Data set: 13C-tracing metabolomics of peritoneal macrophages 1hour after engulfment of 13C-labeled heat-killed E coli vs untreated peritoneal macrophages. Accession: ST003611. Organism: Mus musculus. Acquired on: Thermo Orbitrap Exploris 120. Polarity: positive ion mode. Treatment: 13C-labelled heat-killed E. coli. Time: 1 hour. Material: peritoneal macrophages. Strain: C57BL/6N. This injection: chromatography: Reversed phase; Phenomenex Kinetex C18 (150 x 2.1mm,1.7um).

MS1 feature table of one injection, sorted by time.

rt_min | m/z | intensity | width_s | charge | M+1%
0.47 | 181.996 | 7.0e4 | 5 | - | -
0.49 | 182.988 | 8.5e4 | 1 | - | -
0.49 | 87.506 | 6.6e4 | 4 | - | -
0.50 | 161.970 | 1.3e5 | 2 | - | -
0.50 | 186.956 | 1.4e6 | 15 | - | -
0.50 | 114.972 | 2.5e5 | 8 | - | -
0.50 | 143.959 | 1.2e5 | 4 | - | -
0.50 | 181.996 | 7.6e4 | 5 | - | -
0.51 | 184.986 | 7.8e5 | 8 | - | -
0.51 | 68.994 | 5.8e5 | 4 | - | -
0.51 | 156.991 | 1.7e5 | 4 | - | -
0.51 | 112.520 | 8.1e4 | 4 | - | -
0.51 | 266.883 | 7.6e4 | 4 | - | -
0.52 | 70.012 | 3.7e5 | 2 | - | -
0.52 | 227.983 | 7.6e4 | 19 | - | -
0.52 | 176.972 | 9.1e5 | 29 | 1 | 4
0.52 | 68.993 | 6.0e5 | 2 | - | -
0.52 | 199.988 | 4.5e5 | 8 | - | -
0.52 | 101.012 | 9.5e4 | 2 | - | -
0.52 | 119.029 | 8.8e4 | 2 | - | -
0.53 | 161.970 | 1.3e5 | 4 | - | -
0.53 | 236.939 | 1.3e5 | 27 | - | -
0.53 | 98.016 | 9.7e4 | 6 | - | -
0.53 | 131.974 | 1.3e6 | 5 | - | -
0.53 | 77.999 | 1.3e6 | 5 | - | -
0.53 | 118.528 | 8.0e5 | 7 | - | -
0.53 | 171.993 | 5.7e5 | 5 | - | -
0.53 | 292.376 | 1.1e5 | 19 | - | -
0.53 | 111.020 | 1.6e6 | 2 | - | -
0.53 | 130.967 | 4.0e5 | 27 | - | -
0.54 | 110.542 | 3.9e5 | 1 | - | -
0.54 | 83.037 | 2.2e5 | 1 | - | -
0.54 | 205.438 | 1.2e5 | 3 | - | -
0.54 | 119.030 | 7.5e4 | 2 | - | -
0.54 | 143.997 | 1.5e6 | 1 | 1 | 6
0.55 | 82.022 | 8.0e5 | 1 | - | -
0.55 | 101.528 | 1.1e5 | 2 | - | -
0.55 | 255.375 | 9.2e4 | 3 | - | -
0.55 | 187.960 | 7.6e4 | 25 | - | -
0.55 | 73.532 | 1.6e6 | 2 | - | -
